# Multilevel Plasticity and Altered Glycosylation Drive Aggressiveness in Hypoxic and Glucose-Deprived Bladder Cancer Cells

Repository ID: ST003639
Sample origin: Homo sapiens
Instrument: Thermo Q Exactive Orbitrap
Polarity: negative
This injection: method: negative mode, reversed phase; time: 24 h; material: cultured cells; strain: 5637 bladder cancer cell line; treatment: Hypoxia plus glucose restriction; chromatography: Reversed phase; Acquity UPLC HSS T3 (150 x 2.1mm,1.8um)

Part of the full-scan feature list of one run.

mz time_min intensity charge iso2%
266.953 15.68 1.1e5 - -
338.918 15.70 5.2e5 - -
192.993 15.70 3.9e5 - -
170.833 15.70 3.8e5 - -
267.922 15.70 3.4e5 - -
224.951 15.70 3.3e5 - -
326.831 15.70 2.7e5 - -
173.998 15.70 2.2e5 - -
366.912 15.70 2.2e5 - -
172.830 15.70 1.9e5 - -
188.949 15.70 1.8e5 - -
268.954 15.70 1.8e5 - -
226.981 15.70 1.8e5 - -
312.855 15.70 1.6e5 - -
200.934 15.70 1.6e5 - -
232.915 15.70 1.5e5 - -
154.959 15.70 1.5e5 - -
374.933 15.70 1.5e5 - -
350.868 15.70 1.4e5 - -
78.997 15.70 1.2e5 - -
378.846 15.70 1.2e5 - -
379.870 15.70 1.2e5 - -
240.830 15.70 1.1e5 - -
406.870 15.70 1.1e5 - -
183.954 15.70 1.1e5 - -
128.877 15.72 5.8e5 - -
245.984 15.72 5.4e5 - -
328.898 15.72 5.1e5 - -
150.976 15.72 4.7e5 - -
150.977 15.72 4.2e5 - -
310.858 15.72 3.9e5 - -
236.969 15.72 3.7e5 - -
176.998 15.72 3.2e5 - -
170.946 15.72 3.1e5 - -
87.008 15.72 2.9e5 - -
310.922 15.72 2.6e5 - -
146.003 15.72 2.5e5 - -
168.836 15.72 2.3e5 - -
248.913 15.72 2.3e5 - -
268.920 15.72 2.2e5 - -
316.802 15.72 2.2e5 - -
259.934 15.72 1.6e5 - -
201.994 15.72 1.6e5 - -
141.959 15.72 1.5e5 - -
348.929 15.72 1.4e5 - -
318.799 15.72 1.4e5 - -
278.944 15.72 1.3e5 - -
165.892 15.72 1.3e5 - -
149.003 15.72 1.2e5 - -
260.933 15.72 1.2e5 - -
412.851 15.72 1.1e5 - -
296.841 15.72 1.1e5 - -
267.972 15.74 5.6e5 - -
185.949 15.74 4.3e5 - -
161.884 15.74 3.8e5 - -
140.953 15.74 3.4e5 - -
197.852 15.74 3.2e5 - -
352.872 15.74 3.1e5 - -
164.836 15.74 2.8e5 - -
368.845 15.74 2.6e5 - -
249.911 15.74 2.0e5 - -
229.005 15.74 2.0e5 - -
242.935 15.74 1.9e5 - -
207.966 15.74 1.7e5 - -
227.952 15.74 1.7e5 - -
242.918 15.74 1.7e5 - -
220.988 15.74 1.7e5 - -
175.920 15.74 1.7e5 - -
310.839 15.74 1.5e5 - -
148.984 15.74 1.4e5 - -
368.916 15.74 1.4e5 - -
266.886 15.74 1.4e5 - -
321.873 15.74 1.3e5 - -
406.822 15.74 1.2e5 - -
295.917 15.74 1.2e5 - -
174.865 15.74 1.1e5 - -
130.874 15.74 1.1e5 - -
239.927 15.74 9.6e4 - -
268.875 15.74 9.5e4 - -
300.891 15.76 5.6e5 - -
178.915 15.76 4.7e5 - -
196.944 15.76 3.7e5 - -
195.855 15.76 3.1e5 - -
396.839 15.76 2.9e5 - -
270.930 15.76 2.8e5 - -
192.910 15.76 2.4e5 - -
206.918 15.76 2.3e5 - -
370.839 15.76 2.1e5 - -
206.983 15.76 2.0e5 - -
234.979 15.76 2.0e5 - -
255.948 15.76 1.7e5 - -
199.850 15.76 1.6e5 - -
240.924 15.76 1.5e5 - -
222.985 15.76 1.5e5 - -
162.932 15.76 1.4e5 - -
176.979 15.76 1.3e5 - -
395.842 15.76 1.3e5 - -
181.917 15.76 1.0e5 - -
240.879 15.78 5.8e5 - -
194.990 15.78 3.9e5 - -
202.940 15.78 2.6e5 - -
269.937 15.78 2.0e5 - -
219.930 15.78 1.8e5 - -
257.902 15.78 1.5e5 - -
150.974 15.78 1.5e5 - -
245.951 15.78 1.4e5 - -
257.955 15.78 1.4e5 - -
317.823 15.78 1.4e5 - -
336.881 15.78 1.3e5 - -
336.894 15.78 1.3e5 - -
188.862 15.78 8.8e4 - -
408.790 15.78 8.7e4 - -
267.899 15.80 5.1e5 - -
246.966 15.80 2.7e5 - -
242.876 15.80 1.8e5 - -
284.919 15.80 1.7e5 - -
397.857 15.80 1.3e5 - -
215.880 15.80 1.3e5 - -
405.865 15.80 1.2e5 - -
305.927 15.80 1.2e5 - -
265.896 15.80 1.0e5 - -
264.964 15.80 9.3e4 - -
139.977 15.82 2.1e5 - -
150.933 15.82 1.9e5 - -
236.914 15.82 1.3e5 - -
312.913 15.82 1.3e5 - -
299.894 15.82 1.0e5 - -
407.829 15.82 9.3e4 - -
335.900 15.85 2.9e5 - -
223.963 15.85 2.8e5 - -
363.894 15.85 2.4e5 - -
169.969 15.85 2.3e5 - -
178.993 15.85 2.1e5 - -
307.891 15.85 1.4e5 - -
469.799 15.85 1.2e5 - -
395.865 15.85 8.6e4 - -
205.916 15.87 2.6e5 - -
435.823 15.87 1.4e5 - -
445.813 15.87 1.2e5 - -
521.775 15.87 1.2e5 - -
281.885 15.87 1.2e5 - -
233.948 15.87 9.3e4 - -
277.905 15.87 8.8e4 - -
252.997 15.89 3.4e5 - -
339.841 15.89 2.9e5 - -
369.874 15.89 2.8e5 - -
178.953 15.89 2.3e5 - -
357.808 15.89 1.4e5 - -
285.878 15.89 1.3e5 - -
395.831 15.89 1.2e5 - -
496.788 15.89 1.0e5 - -
179.005 15.91 3.2e5 - -
424.819 15.91 1.1e5 - -
244.914 15.91 1.1e5 - -
413.842 15.91 1.0e5 - -
302.899 15.91 1.0e5 - -
142.875 15.91 9.6e4 - -
327.890 15.91 9.1e4 - -
338.833 15.93 2.7e5 - -
284.902 15.93 2.5e5 - -
366.828 15.93 2.5e5 - -
257.883 15.93 2.3e5 - -
177.941 15.93 2.3e5 - -
170.941 15.93 1.9e5 - -
392.848 15.93 1.8e5 - -
247.924 15.93 1.7e5 - -
265.916 15.93 1.7e5 - -
384.839 15.93 1.7e5 - -
221.905 15.93 1.6e5 - -
356.843 15.93 1.5e5 - -
197.964 15.93 1.4e5 - -
263.867 15.93 1.4e5 - -
384.827 15.93 1.4e5 - -
346.842 15.93 1.3e5 - -
135.901 15.93 1.2e5 - -
309.880 15.93 1.2e5 - -
388.817 15.93 1.2e5 - -
183.925 15.93 1.1e5 - -
512.759 15.93 1.1e5 - -
165.915 15.93 8.2e4 - -
178.971 15.95 4.9e5 - -
145.930 15.95 3.4e5 - -
484.763 15.95 1.8e5 - -
269.907 15.95 1.7e5 - -
515.775 15.95 1.6e5 - -
322.864 15.95 1.6e5 - -
185.878 15.95 1.3e5 - -
484.715 15.95 1.2e5 - -
456.770 15.95 1.1e5 - -
440.829 15.95 1.0e5 - -
368.796 15.95 1.0e5 - -
165.902 15.95 1.0e5 - -
234.864 15.95 9.1e4 - -
312.834 15.95 8.9e4 - -
289.855 15.95 8.6e4 - -
367.787 15.98 2.6e5 - -
101.924 15.98 2.0e5 - -
244.885 15.98 1.6e5 - -
271.888 15.98 1.6e5 - -
391.803 15.98 1.2e5 - -
221.947 15.98 1.2e5 - -
225.909 15.98 1.0e5 - -
159.930 15.98 7.6e4 - -
242.888 16.00 4.9e5 - -
396.790 16.00 4.9e5 - -
273.868 16.00 3.3e5 - -
276.859 16.00 3.2e5 - -
268.825 16.00 2.9e5 - -
158.935 16.00 1.4e5 - -
393.787 16.00 1.3e5 - -
380.817 16.00 1.2e5 - -
155.909 16.00 1.1e5 - -
513.718 16.00 1.1e5 - -
198.906 16.00 1.1e5 - -
151.941 16.00 1.0e5 - -
270.823 16.00 9.2e4 - -
280.880 16.00 9.1e4 - -
452.790 16.00 8.9e4 - -
424.785 16.02 5.0e5 - -
498.786 16.02 3.6e5 - -
296.865 16.02 2.2e5 - -
469.782 16.02 1.1e5 - -
525.739 16.02 7.6e4 - -
330.816 16.04 4.3e5 - -
408.812 16.04 2.6e5 - -
301.863 16.04 2.4e5 - -
207.939 16.04 1.2e5 - -
419.749 16.04 1.2e5 - -
104.920 16.04 1.1e5 - -
422.790 16.04 1.1e5 - -
414.756 16.04 1.0e5 - -
129.091 16.04 8.7e4 - -
276.908 16.04 8.6e4 - -
358.974 16.04 7.6e4 - -
218.886 16.06 1.6e5 - -
412.772 16.06 1.1e5 - -
122.032 16.06 9.7e4 - -
132.922 16.06 9.6e4 - -
198.903 16.06 8.6e4 - -
454.820 16.06 6.9e4 - -
313.814 16.08 5.8e5 - -
185.892 16.08 4.6e5 - -
252.917 16.08 2.7e5 - -
302.821 16.08 2.2e5 - -
295.844 16.08 2.0e5 - -
207.942 16.08 1.4e5 - -
212.897 16.08 1.2e5 - -
413.781 16.08 1.1e5 - -
207.923 16.11 1.1e5 - -
532.767 16.11 8.8e4 - -
98.963 16.11 8.4e4 - -
247.840 16.13 3.2e5 - -
208.931 16.13 2.0e5 - -
169.898 16.13 1.6e5 - -
211.893 16.13 1.3e5 - -
274.876 16.13 1.2e5 - -
303.785 16.13 8.7e4 - -
358.811 16.15 1.7e5 - -
441.775 16.15 1.2e5 - -
281.876 16.15 1.2e5 - -
285.818 16.15 1.0e5 - -
203.859 16.15 1.0e5 - -
178.923 16.15 7.8e4 - -
245.860 16.17 1.5e5 - -
183.877 16.17 1.2e5 - -
309.870 16.17 7.9e4 - -
161.857 16.17 7.3e4 - -
201.924 16.17 6.7e4 - -
291.866 16.19 3.4e5 - -
391.791 16.19 1.1e5 - -
213.897 16.19 9.5e4 - -
312.816 16.19 8.5e4 - -
448.751 16.19 6.9e4 - -
204.932 16.21 2.3e5 - -
194.928 16.21 1.2e5 - -
248.848 16.21 1.1e5 - -
97.959 16.21 7.4e4 - -
175.978 16.24 1.7e5 - -
541.712 16.24 1.4e5 - -
233.880 16.24 9.5e4 - -
162.019 16.24 6.8e4 - -
115.920 16.24 6.7e4 - -
365.841 16.24 6.2e4 - -
179.004 16.26 1.8e5 - -
178.991 16.26 1.1e5 - -
278.881 16.26 1.0e5 - -
277.905 16.26 7.3e4 - -
223.903 16.30 6.2e4 - -
150.977 16.32 1.1e5 - -
230.878 16.32 9.9e4 - -
346.803 16.32 7.2e4 - -
231.854 16.37 9.7e4 - -
435.822 16.37 6.1e4 - -
381.801 16.39 7.3e4 - -
330.804 16.39 5.7e4 - -
129.867 16.41 6.9e4 - -
236.931 16.43 6.9e4 - -
275.918 16.46 8.6e4 - -
235.961 16.46 7.6e4 - -
178.971 16.48 2.2e5 - -
304.908 16.48 9.6e4 - -
137.035 16.48 7.2e4 - -
248.913 16.48 5.8e4 - -
117.055 16.52 7.7e4 - -
146.944 16.52 5.2e4 - -
359.818 16.54 7.7e4 - -
190.858 16.54 6.0e4 - -
310.872 16.57 7.4e4 - -
176.961 16.61 9.5e4 - -
328.886 16.61 8.6e4 - -
307.891 16.61 8.3e4 - -
212.916 16.61 6.1e4 - -
441.775 16.63 6.6e4 - -
309.869 16.63 5.6e4 - -
176.952 16.68 6.8e4 - -
175.951 16.68 6.6e4 - -
178.963 16.70 4.3e5 - -
178.992 16.72 5.6e5 - -
150.992 16.72 2.4e5 - -
207.949 16.72 1.5e5 - -
96.954 16.72 1.1e5 - -
197.886 16.72 8.7e4 - -
178.965 16.74 4.1e5 - -
150.972 16.74 1.7e5 - -
96.964 16.74 1.4e5 - -
174.969 16.74 1.3e5 - -
356.843 16.74 8.0e4 - -
316.872 16.74 5.1e4 - -
178.989 16.76 4.1e5 - -
174.942 16.76 1.0e5 - -
176.979 16.76 7.0e4 - -
469.799 16.79 6.8e4 - -
393.787 16.81 5.9e4 - -
136.872 16.81 5.7e4 - -
482.813 16.83 6.7e4 - -
324.880 16.85 5.9e4 - -
484.763 16.85 5.8e4 - -
201.924 16.85 5.8e4 - -
365.885 16.87 7.4e4 - -
408.792 16.87 6.8e4 - -
583.747 16.87 6.7e4 - -
322.853 16.90 7.3e4 - -
309.861 16.90 7.0e4 - -
456.788 16.90 5.4e4 - -
233.947 16.92 8.2e4 - -
176.962 16.96 8.8e4 - -
162.019 16.96 5.9e4 - -
178.971 16.98 1.9e5 - -
257.820 16.98 6.3e4 - -
252.904 16.98 5.6e4 - -
247.885 17.01 5.4e4 - -
336.893 17.03 6.1e4 - -
309.869 17.03 5.5e4 - -
436.818 17.05 6.8e4 - -
277.905 17.05 6.7e4 - -
248.913 17.05 6.4e4 - -
212.916 17.05 6.2e4 - -
218.964 17.05 5.5e4 - -
78.958 17.07 6.6e4 - -
145.862 17.07 6.0e4 - -
384.839 17.12 6.2e4 - -
305.910 17.12 5.7e4 - -
194.928 17.14 7.3e4 - -
150.946 17.14 6.7e4 - -
121.906 17.14 6.4e4 - -
135.901 17.14 5.1e4 - -
174.948 17.16 9.1e4 - -
263.866 17.16 6.4e4 - -
146.948 17.16 6.3e4 - -
178.923 17.18 8.0e4 - -
232.879 17.18 6.9e4 - -
124.983 17.18 6.2e4 - -
309.861 17.21 8.2e4 - -
356.893 17.21 6.8e4 - -
302.899 17.21 6.7e4 - -
322.853 17.21 5.7e4 - -
178.963 17.23 3.6e5 - -
150.988 17.23 8.1e4 - -
207.941 17.23 6.7e4 - -
435.822 17.23 6.0e4 - -
214.862 17.25 5.8e4 - -
277.916 17.27 6.5e4 - -
162.019 17.27 6.2e4 - -
255.823 17.27 5.9e4 - -
379.822 17.29 6.9e4 - -
242.908 17.29 6.1e4 - -
469.799 17.32 6.8e4 - -
454.806 17.32 6.2e4 - -
277.905 17.32 5.8e4 - -
175.951 17.32 5.6e4 - -
368.845 17.34 7.1e4 - -
178.990 17.36 4.3e5 - -
207.923 17.36 6.8e4 - -
174.865 17.36 6.4e4 - -
294.881 17.36 6.0e4 - -
178.969 17.38 2.3e5 - -
218.964 17.38 6.9e4 - -
294.886 17.38 6.4e4 - -
174.948 17.40 8.9e4 - -
148.984 17.40 6.4e4 - -
